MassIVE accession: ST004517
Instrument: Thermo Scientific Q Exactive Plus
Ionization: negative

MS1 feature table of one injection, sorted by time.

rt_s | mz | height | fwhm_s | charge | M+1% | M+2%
277 | 265.1195 | 1.4e5 | 4 | 1 | 14 | -
277 | 259.0760 | 1.4e5 | 4 | 1 | 10 | -
277 | 414.1705 | 1.1e5 | 3 | 1 | 20 | -
278 | 265.0931 | 1.5e5 | 3 | 1 | 10 | 9
278 | 160.0405 | 1.2e5 | 4 | - | - | -
279 | 362.1393 | 2.9e5 | 3 | 1 | 14 | -
280 | 342.0944 | 6.8e5 | 4 | 1 | 15 | 2
280 | 96.9601 | 3.0e5 | 24 | - | - | -
280 | 301.0806 | 1.6e5 | 4 | 1 | 10 | -
280 | 394.1619 | 1.3e5 | 4 | - | - | -
281 | 324.0232 | 3.7e5 | 4 | 1 | 13 | 9
281 | 559.2046 | 3.2e5 | 4 | 1 | 38 | -
281 | 164.0718 | 2.6e5 | 4 | 1 | 10 | -
281 | 379.0240 | 1.0e5 | 4 | - | - | -
281 | 479.1407 | 9.9e4 | 5 | - | - | -
281 | 216.1242 | 9.2e4 | 3 | - | - | -
281 | 187.0613 | 8.8e4 | 5 | - | - | -
282 | 158.0823 | 8.9e5 | 5 | 1 | 7 | -
282 | 291.0988 | 2.9e5 | 4 | 1 | 16 | -
282 | 332.1617 | 1.4e5 | 11 | 1 | 17 | -
282 | 387.0189 | 9.1e4 | 5 | - | - | -
282 | 259.1301 | 2.6e5 | 4 | 1 | 12 | -
282 | 405.1415 | 2.6e5 | 4 | 1 | 18 | -
282 | 431.1783 | 2.1e5 | 4 | 1 | 16 | -
282 | 445.1939 | 1.3e5 | 4 | 1 | 20 | -
283 | 224.0566 | 3.2e5 | 4 | 1 | 12 | -
284 | 589.2263 | 4.1e5 | 4 | 1 | 32 | 6
284 | 323.0997 | 1.3e5 | 4 | 1 | 14 | -
284 | 315.0658 | 2.8e5 | 4 | 1 | 13 | -
284 | 393.1416 | 1.5e5 | 4 | 1 | 20 | -
284 | 328.1878 | 1.2e5 | 5 | 1 | 16 | -
284 | 388.1726 | 6.4e5 | 4 | 1 | 17 | -
284 | 274.1199 | 2.2e5 | 4 | 1 | 15 | -
285 | 356.1099 | 1.4e5 | 4 | 1 | 16 | -
286 | 222.0773 | 5.0e5 | 3 | 1 | 12 | -
286 | 179.0463 | 4.7e5 | 4 | 1 | 8 | -
286 | 395.2300 | 9.6e4 | 14 | 1 | 22 | -
287 | 342.1671 | 3.6e5 | 3 | 1 | 14 | -
287 | 247.1089 | 3.1e5 | 4 | 1 | 14 | -
287 | 294.1461 | 9.7e4 | 3 | - | - | -
288 | 319.1036 | 1.1e5 | 3 | - | - | -
288 | 297.0663 | 3.4e5 | 4 | 1 | 10 | 4
289 | 398.2044 | 8.0e5 | 4 | 1 | 18 | 2
290 | 520.1684 | 1.8e5 | 3 | 1 | 23 | -
290 | 487.2409 | 1.0e5 | 2 | - | - | -
290 | 358.1986 | 8.9e4 | 20 | 1 | 19 | -
290 | 560.2111 | 3.4e5 | 3 | 1 | 28 | 6
292 | 232.1193 | 2.4e5 | 3 | 1 | 11 | -
292 | 261.0076 | 9.3e5 | 4 | 1 | 10 | 4
293 | 188.0355 | 7.9e5 | 4 | 1 | 10 | -
293 | 144.0456 | 2.0e5 | 4 | - | - | -
293 | 488.2364 | 1.4e5 | 3 | 1 | 21 | -
293 | 275.1075 | 8.9e4 | 3 | - | - | -
294 | 341.1831 | 1.3e5 | 9 | - | - | -
294 | 209.0933 | 2.0e5 | 3 | 1 | 11 | -
295 | 181.0508 | 9.9e5 | 3 | 1 | 10 | -
295 | 137.0608 | 9.6e5 | 3 | 1 | 8 | -
295 | 227.0563 | 2.7e5 | 3 | 1 | 9 | -
295 | 543.2423 | 1.8e5 | 23 | - | - | -
295 | 375.1311 | 1.2e5 | 4 | 1 | 17 | -
296 | 394.1257 | 2.7e5 | 3 | 1 | 17 | -
298 | 401.2044 | 1.1e5 | 3 | 1 | 18 | -
299 | 419.1576 | 1.2e5 | 3 | 1 | 18 | -
299 | 689.2541 | 1.1e5 | 2 | 1 | 20 | -
299 | 336.1205 | 1.1e5 | 3 | 1 | 16 | -
300 | 317.1720 | 1.3e5 | 3 | 1 | 14 | -
301 | 284.1618 | 2.5e5 | 10 | 1 | 15 | -
301 | 328.1880 | 1.5e5 | 19 | 1 | 16 | -
301 | 293.1509 | 4.4e5 | 4 | 1 | 16 | -
301 | 690.2751 | 1.3e5 | 4 | 1 | 37 | 9
302 | 261.0076 | 4.3e5 | 4 | - | - | -
302 | 261.1246 | 3.6e5 | 4 | 1 | 15 | -
303 | 413.2043 | 1.3e5 | 8 | 1 | 22 | -
305 | 375.1300 | 9.0e4 | 3 | 1 | 18 | -
305 | 138.0561 | 5.4e5 | 4 | 1 | 6 | -
305 | 145.0507 | 2.2e5 | 4 | 1 | 6 | -
305 | 239.1039 | 1.6e5 | 4 | 1 | 12 | -
305 | 380.1465 | 1.5e5 | 4 | 1 | 18 | -
305 | 428.1498 | 9.9e4 | 4 | 1 | 17 | -
306 | 342.1672 | 4.0e5 | 11 | 1 | 16 | 2
306 | 182.0461 | 1.4e5 | 4 | - | - | -
307 | 524.1819 | 1.4e5 | 3 | 1 | 19 | -
308 | 263.1403 | 9.8e5 | 4 | 1 | 15 | -
308 | 305.0339 | 8.6e5 | 3 | 1 | 12 | 4
308 | 93.0346 | 3.2e5 | 5 | 1 | 5 | -
308 | 443.2149 | 1.0e5 | 7 | - | - | -
308 | 668.2537 | 2.0e5 | 3 | 1 | 33 | -
309 | 387.1344 | 2.7e5 | 6 | 1 | 16 | 4
309 | 338.0343 | 1.1e5 | 3 | - | - | -
309 | 400.2202 | 9.3e4 | 3 | 1 | 24 | -
310 | 153.0194 | 2.5e5 | 4 | 1 | 6 | -
310 | 293.1146 | 1.3e5 | 4 | 1 | 18 | -
310 | 235.0825 | 1.2e5 | 3 | - | - | -
311 | 257.1397 | 1.4e5 | 3 | - | - | -
311 | 165.0194 | 5.2e5 | 14 | - | - | -
311 | 708.2701 | 2.0e5 | 3 | 1 | 34 | 11
312 | 484.2414 | 3.5e5 | 5 | 1 | 23 | 4
312 | 408.1412 | 6.6e5 | 3 | 1 | 19 | 3
312 | 524.1999 | 3.7e5 | 3 | 1 | 22 | 5
312 | 341.1831 | 3.7e5 | 11 | 1 | 16 | -
314 | 290.1148 | 7.5e5 | 3 | 1 | 14 | -
314 | 309.1193 | 1.4e5 | 3 | - | - | -
314 | 353.1105 | 9.1e4 | 3 | 1 | 15 | -
315 | 330.2036 | 1.0e5 | 4 | 1 | 15 | -
315 | 569.2940 | 3.1e5 | 3 | 1 | 27 | -
315 | 419.1574 | 2.5e5 | 3 | 1 | 18 | -
315 | 529.2628 | 1.9e5 | 3 | 1 | 24 | -
316 | 473.2254 | 3.8e5 | 3 | 1 | 23 | -
317 | 161.0820 | 4.5e5 | 4 | 1 | 6 | -
317 | 356.1828 | 3.1e5 | 13 | 1 | 17 | -
317 | 394.1621 | 1.2e5 | 3 | 1 | 24 | -
317 | 248.0964 | 9.9e4 | 3 | - | - | -
317 | 317.1257 | 8.1e5 | 4 | 1 | 17 | -
317 | 380.1214 | 2.3e5 | 3 | 1 | 11 | -
317 | 459.2100 | 1.9e5 | 3 | 1 | 19 | -
317 | 406.1945 | 1.8e5 | 4 | 1 | 13 | -
317 | 428.1498 | 1.3e5 | 5 | 1 | 18 | -
319 | 647.3259 | 8.9e4 | 3 | 1 | 35 | -
319 | 291.0182 | 7.2e5 | 4 | 1 | 11 | 4
319 | 165.0194 | 7.2e5 | 10 | - | - | -
319 | 421.1941 | 9.0e4 | 3 | 1 | 19 | -
320 | 269.0417 | 1.3e5 | 3 | 1 | 17 | -
320 | 316.1877 | 1.1e5 | 3 | 1 | 14 | -
320 | 769.4074 | 9.9e4 | 3 | 1 | 40 | -
320 | 331.1411 | 9.6e4 | 3 | 1 | 16 | -
320 | 206.0459 | 6.6e5 | 3 | - | - | -
320 | 258.9919 | 3.2e5 | 3 | 1 | 11 | 4
320 | 267.0987 | 1.3e5 | 3 | 1 | 12 | -
321 | 418.1731 | 2.5e5 | 3 | 1 | 20 | -
321 | 286.1773 | 1.2e5 | 4 | 1 | 11 | -
322 | 375.1674 | 1.2e5 | 3 | 1 | 16 | -
322 | 457.2299 | 9.6e4 | 4 | - | - | -
323 | 243.0511 | 4.3e5 | 4 | 1 | 10 | -
323 | 898.4795 | 8.9e4 | 4 | 1 | 44 | -
323 | 188.0930 | 2.6e5 | 4 | 1 | 9 | -
324 | 446.1682 | 4.5e5 | 4 | 1 | 22 | -
324 | 458.2621 | 2.2e5 | 3 | 1 | 19 | -
324 | 427.2198 | 9.3e4 | 6 | 1 | 20 | -
324 | 521.2580 | 9.1e4 | 3 | 1 | 20 | -
325 | 293.1509 | 3.3e5 | 4 | 1 | 18 | -
326 | 304.1304 | 8.2e5 | 4 | 1 | 17 | -
326 | 367.1260 | 1.3e5 | 4 | - | - | -
326 | 330.2036 | 1.1e5 | 4 | 1 | 18 | -
326 | 181.0508 | 3.6e5 | 4 | 1 | 10 | -
326 | 320.1617 | 1.6e5 | 7 | 1 | 18 | -
328 | 472.2412 | 7.9e5 | 3 | 1 | 23 | 4
328 | 273.0075 | 3.2e5 | 3 | 1 | 12 | 4
329 | 641.2938 | 1.1e5 | 3 | 1 | 30 | -
329 | 413.2040 | 1.5e5 | 6 | 1 | 21 | -
329 | 601.2839 | 1.3e5 | 4 | 1 | 25 | -
330 | 151.0400 | 3.1e5 | 4 | 1 | 8 | -
330 | 121.0295 | 6.4e5 | 7 | - | - | -
330 | 181.0143 | 2.5e5 | 3 | 1 | 7 | -
331 | 698.3363 | 7.4e5 | 3 | 1 | 31 | 7
331 | 131.0713 | 2.1e5 | 6 | 1 | 8 | -
331 | 405.2242 | 2.0e5 | 9 | 1 | 18 | -
331 | 241.1195 | 1.7e5 | 5 | 1 | 9 | -
331 | 389.1466 | 9.1e4 | 3 | - | - | -
332 | 381.1051 | 5.4e5 | 3 | 1 | 16 | -
332 | 300.0989 | 2.3e5 | 3 | 1 | 16 | -
332 | 685.3410 | 2.2e5 | 4 | 1 | 40 | -
332 | 637.2260 | 1.5e5 | 3 | 1 | 35 | -
332 | 582.2204 | 1.3e5 | 4 | 1 | 34 | -
332 | 431.2134 | 1.1e5 | 8 | - | - | -
332 | 651.2416 | 9.6e4 | 3 | - | - | -
332 | 340.0913 | 9.2e4 | 3 | - | - | -
332 | 203.0825 | 8.8e4 | 4 | - | - | -
332 | 445.2092 | 2.3e5 | 63 | - | - | -
332 | 395.1206 | 2.1e5 | 3 | 1 | 22 | -
333 | 263.1396 | 1.7e5 | 4 | 1 | 18 | -
334 | 432.1524 | 7.3e5 | 4 | 1 | 20 | 3
334 | 714.3192 | 2.6e5 | 4 | 2 | 85 | -
335 | 610.2839 | 4.3e5 | 5 | 1 | 28 | 6
335 | 446.1682 | 1.8e5 | 4 | 1 | 19 | -
335 | 785.3913 | 1.2e5 | 3 | 1 | 38 | -
335 | 159.0663 | 5.6e5 | 7 | - | - | -
336 | 331.1308 | 4.7e5 | 3 | 1 | 12 | -
336 | 246.0385 | 1.9e5 | 5 | 1 | 14 | -
336 | 357.1093 | 1.9e5 | 3 | 1 | 20 | -
336 | 443.0652 | 9.9e4 | 3 | 1 | 20 | -
336 | 532.2454 | 9.1e4 | 5 | 1 | 32 | -
336 | 134.0611 | 5.3e5 | 4 | 1 | 9 | -
336 | 438.1373 | 1.6e5 | 3 | 1 | 25 | -
336 | 263.0287 | 1.0e5 | 4 | - | - | -
337 | 267.1289 | 2.7e5 | 4 | - | - | -
337 | 243.0510 | 1.6e5 | 4 | 1 | 9 | -
337 | 199.0613 | 1.3e5 | 4 | - | - | -
338 | 615.2991 | 4.4e5 | 3 | 1 | 32 | 6
338 | 236.0931 | 2.0e5 | 4 | 1 | 15 | -
338 | 331.0912 | 2.6e5 | 4 | 1 | 17 | -
338 | 449.2406 | 1.2e5 | 6 | 1 | 27 | -
339 | 527.2147 | 1.0e6 | 3 | 1 | 25 | 5
339 | 145.0617 | 4.4e5 | 4 | 1 | 5 | -
339 | 376.1546 | 3.9e5 | 3 | 1 | 13 | -
339 | 348.0813 | 2.3e5 | 4 | 1 | 14 | -
339 | 363.0291 | 1.2e5 | 4 | 1 | 18 | -
339 | 549.1967 | 1.0e5 | 3 | - | - | -
340 | 261.0883 | 4.0e5 | 4 | 1 | 13 | 46
340 | 211.0249 | 2.0e5 | 4 | - | - | -
340 | 233.0068 | 2.6e5 | 4 | 1 | 10 | -
340 | 459.2460 | 1.4e5 | 3 | 1 | 24 | -
340 | 249.9970 | 1.4e5 | 3 | 1 | 10 | -
340 | 561.1952 | 1.1e5 | 3 | 1 | 22 | -
340 | 310.9498 | 1.0e5 | 3 | - | - | -
340 | 305.0702 | 9.2e4 | 3 | - | - | -
340 | 353.0278 | 8.8e4 | 3 | - | - | -
342 | 391.1372 | 1.9e5 | 3 | 1 | 22 | -
342 | 229.0983 | 1.8e5 | 4 | - | - | -
342 | 353.1454 | 1.1e5 | 3 | 1 | 13 | -
343 | 487.2410 | 2.5e5 | 3 | 1 | 24 | -
343 | 306.1671 | 1.1e5 | 3 | 1 | 15 | -
343 | 161.0820 | 1.0e5 | 4 | - | - | -
343 | 130.0873 | 8.1e5 | 6 | 1 | 5 | -
343 | 173.0932 | 2.9e5 | 4 | 1 | 7 | -
343 | 447.1523 | 1.6e5 | 5 | 1 | 22 | -
343 | 300.1355 | 1.5e5 | 4 | 1 | 18 | -
344 | 179.0352 | 2.8e5 | 3 | 1 | 9 | -
344 | 440.1828 | 1.9e5 | 3 | 1 | 24 | -
344 | 378.1675 | 1.0e5 | 4 | 1 | 23 | -
345 | 447.1886 | 1.6e5 | 12 | 1 | 24 | -
345 | 486.2572 | 1.0e5 | 3 | 1 | 24 | -
345 | 389.1468 | 2.2e5 | 3 | 1 | 19 | -
346 | 561.2315 | 3.0e5 | 4 | 1 | 23 | 4
347 | 562.2519 | 1.5e5 | 3 | 1 | 33 | -
347 | 340.0544 | 1.0e5 | 3 | 1 | 14 | 14
348 | 401.2042 | 4.4e5 | 3 | 1 | 20 | -
349 | 241.1196 | 3.7e5 | 4 | 1 | 12 | -
349 | 264.0914 | 1.6e5 | 4 | 1 | 9 | -
350 | 112.9856 | 6.8e5 | 99 | - | - | -
350 | 212.0025 | 1.1e5 | 4 | 1 | 10 | -
350 | 461.1680 | 9.2e4 | 3 | 1 | 23 | -
350 | 363.1200 | 3.3e5 | 3 | 1 | 17 | -
350 | 279.1087 | 1.5e5 | 3 | 1 | 11 | -
350 | 304.1668 | 9.9e4 | 4 | 1 | 20 | -
351 | 210.0774 | 1.1e5 | 3 | - | - | -
351 | 153.0194 | 2.5e5 | 5 | 1 | 7 | -
351 | 320.1618 | 1.3e5 | 3 | 1 | 16 | -
351 | 475.2398 | 1.0e5 | 9 | 1 | 23 | -
353 | 225.0407 | 1.9e5 | 3 | 1 | 11 | -
354 | 326.2086 | 6.3e5 | 4 | 1 | 16 | 2
354 | 172.0981 | 2.5e5 | 4 | 1 | 8 | -
354 | 93.0345 | 2.0e5 | 4 | 1 | 7 | -
354 | 477.2468 | 9.6e4 | 5 | 1 | 22 | -
354 | 209.0457 | 1.4e5 | 3 | 1 | 13 | -
354 | 504.1778 | 1.1e5 | 3 | 1 | 24 | -
355 | 255.0886 | 1.6e5 | 3 | 1 | 14 | -
355 | 438.1266 | 4.5e5 | 3 | 1 | 18 | 4
355 | 376.1518 | 3.0e5 | 5 | 1 | 16 | -
355 | 375.1310 | 2.5e5 | 3 | 1 | 16 | -
355 | 459.2099 | 1.5e5 | 3 | 1 | 20 | -
356 | 204.0701 | 8.2e5 | 4 | 1 | 8 | 4
357 | 425.1060 | 1.4e5 | 3 | 1 | 13 | -
357 | 378.1674 | 1.2e5 | 5 | 1 | 22 | -
357 | 397.1717 | 8.9e4 | 6 | 1 | 17 | 56
357 | 302.1512 | 8.5e5 | 3 | 1 | 16 | 1
357 | 146.9660 | 3.2e5 | 19 | - | - | -
357 | 247.5442 | 1.2e5 | 6 | 2 | 25 | -
357 | 627.2988 | 9.3e4 | 4 | 1 | 32 | -
358 | 301.1771 | 2.4e5 | 3 | 1 | 18 | -
359 | 472.2415 | 1.7e5 | 3 | 1 | 23 | -
359 | 304.1668 | 1.2e5 | 4 | 1 | 18 | -
359 | 232.0595 | 9.4e4 | 7 | 2 | 21 | -
359 | 495.2575 | 7.4e5 | 5 | 1 | 24 | 5
359 | 242.0129 | 1.5e5 | 4 | 1 | 11 | -
360 | 285.1710 | 7.4e5 | 3 | 1 | 17 | 2
361 | 243.1715 | 5.8e5 | 3 | 1 | 12 | -
361 | 390.1309 | 1.9e5 | 3 | 1 | 19 | -
361 | 181.0508 | 1.1e5 | 3 | - | - | -
361 | 254.1036 | 1.9e5 | 3 | 1 | 14 | -
361 | 243.0810 | 1.6e5 | 3 | 1 | 12 | -
362 | 203.0022 | 1.7e5 | 4 | 1 | 7 | 5
363 | 146.9660 | 3.2e5 | 2 | - | - | -
365 | 146.9661 | 3.4e5 | 2 | - | - | -
366 | 241.1196 | 1.0e6 | 3 | 1 | 12 | 1
366 | 304.1152 | 1.3e5 | 3 | 1 | 13 | -
366 | 472.2412 | 1.2e5 | 3 | - | - | -
367 | 116.9285 | 3.2e5 | 28 | - | - | -
367 | 250.0723 | 1.3e5 | 3 | 1 | 15 | -
368 | 121.0295 | 5.3e5 | 4 | 1 | 6 | -
368 | 473.2249 | 1.9e5 | 6 | 1 | 23 | -
368 | 295.1301 | 1.8e5 | 3 | 1 | 13 | -
368 | 516.2136 | 1.1e5 | 4 | 1 | 24 | -
368 | 217.1083 | 4.0e5 | 4 | 1 | 9 | -
368 | 269.1034 | 2.4e5 | 4 | 1 | 13 | -
368 | 96.9601 | 2.0e5 | 192 | - | - | -
368 | 896.4433 | 1.1e5 | 5 | 1 | 47 | 15
368 | 645.2740 | 9.0e4 | 3 | 1 | 30 | -
369 | 160.0405 | 4.9e5 | 4 | - | - | -
369 | 519.2660 | 1.2e5 | 8 | 1 | 21 | -
369 | 698.4097 | 1.2e5 | 3 | 1 | 42 | -
370 | 302.1148 | 2.9e5 | 4 | 1 | 18 | -
371 | 158.0823 | 9.0e4 | 8 | - | - | -
372 | 277.1558 | 8.3e5 | 3 | 1 | 16 | -
372 | 440.2515 | 9.3e4 | 8 | - | - | -
372 | 458.0029 | 2.3e5 | 4 | 1 | 16 | 98
372 | 368.1228 | 1.7e5 | 10 | 1 | 19 | -
372 | 441.0127 | 1.0e5 | 4 | 1 | 14 | 97
373 | 601.2784 | 8.7e4 | 7 | 1 | 38 | -
373 | 346.1409 | 4.4e5 | 9 | 1 | 18 | 3
373 | 221.0456 | 1.3e5 | 3 | 1 | 14 | -
373 | 600.2309 | 1.2e5 | 3 | 1 | 30 | -
374 | 363.1311 | 4.3e5 | 9 | 1 | 19 | -
374 | 246.9918 | 2.6e5 | 4 | 1 | 7 | 4
374 | 432.2138 | 9.8e4 | 4 | 1 | 27 | -
374 | 487.2408 | 1.4e5 | 3 | 1 | 25 | -
374 | 199.0588 | 9.1e4 | 4 | - | - | -
375 | 192.0667 | 9.7e5 | 4 | 1 | 10 | -
375 | 357.2144 | 5.7e5 | 3 | 1 | 15 | -
375 | 505.1940 | 5.6e5 | 3 | 1 | 22 | 5
375 | 372.2139 | 4.6e5 | 3 | 1 | 17 | 3
376 | 172.0980 | 4.4e5 | 4 | 1 | 8 | -
376 | 326.0704 | 1.2e5 | 5 | 1 | 15 | -
376 | 441.2354 | 1.9e5 | 4 | 1 | 23 | -
377 | 596.2362 | 1.9e5 | 4 | 1 | 34 | 9
377 | 203.1290 | 1.4e5 | 4 | 1 | 12 | -
377 | 335.1614 | 4.6e5 | 4 | 1 | 18 | -
377 | 541.2992 | 2.2e5 | 4 | 1 | 27 | 4
377 | 587.2501 | 1.8e5 | 3 | 2 | 59 | -
377 | 419.2222 | 1.0e5 | 3 | 1 | 22 | -
378 | 474.1993 | 3.5e5 | 3 | 1 | 24 | 4
378 | 602.2675 | 1.5e5 | 3 | 1 | 33 | -
378 | 441.1978 | 8.8e4 | 7 | 1 | 20 | -
379 | 321.1456 | 5.8e5 | 4 | 1 | 17 | 2
379 | 946.4389 | 9.4e4 | 3 | 1 | 53 | 23
381 | 323.1349 | 1.8e5 | 3 | 1 | 14 | -
381 | 146.9660 | 3.6e5 | 20 | - | - | -
381 | 698.3367 | 1.2e5 | 7 | 1 | 40 | 10
382 | 243.1351 | 6.2e5 | 4 | 1 | 12 | -
382 | 656.3264 | 9.9e4 | 4 | 1 | 34 | -
382 | 542.2835 | 9.8e4 | 3 | 1 | 30 | -
383 | 182.0824 | 4.5e5 | 4 | 1 | 9 | -
383 | 190.0512 | 2.5e5 | 4 | 1 | 12 | -
383 | 807.3628 | 1.9e5 | 3 | 1 | 36 | 15
383 | 782.3709 | 1.5e5 | 5 | 1 | 47 | 11
384 | 230.1400 | 8.9e4 | 3 | - | - | -
384 | 371.0987 | 8.9e4 | 3 | 1 | 19 | -
385 | 164.0719 | 3.4e5 | 4 | 1 | 9 | -
385 | 207.0777 | 1.9e5 | 3 | 1 | 11 | -
385 | 277.1560 | 2.0e5 | 3 | 1 | 17 | -
386 | 563.2923 | 1.2e5 | 8 | 1 | 26 | -
386 | 687.2310 | 1.4e5 | 3 | 2 | 70 | -
387 | 159.0664 | 7.6e5 | 4 | - | - | -
387 | 357.2146 | 4.5e5 | 3 | 1 | 16 | -
388 | 358.1776 | 4.2e5 | 14 | 1 | 22 | -
388 | 107.0502 | 1.2e5 | 5 | 1 | 8 | -
388 | 151.0401 | 1.1e5 | 5 | 1 | 9 | -
388 | 171.0665 | 9.9e4 | 8 | 1 | 10 | -
389 | 602.3046 | 2.6e5 | 2 | 1 | 30 | 6
389 | 517.2505 | 2.5e5 | 3 | 1 | 22 | -
389 | 455.2512 | 1.2e5 | 3 | 1 | 22 | -
390 | 358.1984 | 7.9e5 | 3 | 1 | 17 | 2
391 | 230.1035 | 1.0e5 | 4 | 1 | 12 | -
391 | 201.1134 | 7.5e5 | 3 | 1 | 10 | -
392 | 172.0980 | 6.1e5 | 4 | 1 | 8 | -
392 | 441.2355 | 2.6e5 | 3 | 1 | 22 | -
393 | 115.0764 | 2.3e5 | 4 | 1 | 6 | -
393 | 225.1134 | 1.5e5 | 7 | 1 | 16 | -
394 | 215.0927 | 1.2e5 | 5 | 1 | 9 | -
394 | 525.3044 | 1.1e5 | 3 | 1 | 27 | -
395 | 264.0879 | 4.8e5 | 3 | 1 | 14 | -
395 | 627.2295 | 1.3e5 | 3 | 1 | 32 | -
396 | 485.2240 | 1.0e5 | 7 | 1 | 21 | -
397 | 677.3627 | 1.3e5 | 3 | 1 | 38 | 9
397 | 189.0770 | 3.5e5 | 3 | 1 | 9 | -
397 | 315.1089 | 8.9e4 | 19 | 1 | 17 | -
399 | 437.0548 | 2.5e5 | 4 | 1 | 22 | -
399 | 275.1040 | 5.1e5 | 3 | 1 | 14 | -
399 | 146.9660 | 4.8e5 | 15 | - | - | -
399 | 277.0331 | 1.2e5 | 4 | 1 | 15 | -
399 | 428.1398 | 8.7e4 | 3 | 1 | 20 | -
400 | 250.1087 | 2.5e5 | 3 | 1 | 13 | -
400 | 182.0824 | 2.2e5 | 4 | 1 | 10 | -
401 | 358.1986 | 8.1e5 | 3 | 1 | 16 | 7
401 | 332.1619 | 1.7e5 | 16 | 1 | 19 | -
401 | 351.1565 | 8.8e4 | 3 | 1 | 20 | -
402 | 277.1560 | 6.2e5 | 4 | 1 | 15 | -
402 | 417.1783 | 1.3e5 | 3 | 1 | 24 | -
402 | 607.3188 | 1.1e5 | 9 | 1 | 29 | 9
403 | 192.0669 | 9.3e4 | 5 | 1 | 10 | -
403 | 152.0718 | 1.8e5 | 4 | 1 | 8 | -
403 | 331.1224 | 9.5e4 | 3 | 1 | 15 | -
404 | 316.1669 | 1.6e5 | 3 | 1 | 22 | -
405 | 547.2975 | 2.0e5 | 3 | 1 | 28 | 6
405 | 564.2874 | 9.7e4 | 3 | 1 | 23 | -
405 | 561.2766 | 3.5e5 | 3 | 1 | 24 | 6
405 | 359.1251 | 1.0e5 | 3 | 1 | 20 | -
406 | 163.0402 | 3.1e5 | 8 | - | - | -
406 | 202.1087 | 2.4e5 | 3 | 1 | 10 | -
406 | 161.0457 | 1.4e5 | 13 | 1 | 8 | -
406 | 367.1614 | 9.0e4 | 3 | 1 | 16 | -
406 | 208.0618 | 1.5e5 | 4 | 1 | 11 | -
406 | 818.3570 | 9.0e4 | 3 | 1 | 38 | 14
407 | 689.2905 | 2.5e5 | 3 | 1 | 35 | 8
407 | 340.2244 | 1.3e5 | 4 | 1 | 19 | -
407 | 146.9661 | 3.9e5 | 3 | - | - | -
407 | 585.3258 | 2.2e5 | 3 | 1 | 27 | -
407 | 217.1084 | 2.2e5 | 3 | 1 | 9 | -
409 | 163.0403 | 1.1e6 | 4 | 1 | 9 | -
409 | 119.0503 | 1.3e5 | 4 | - | - | -
409 | 262.0702 | 1.0e5 | 6 | 2 | 20 | -
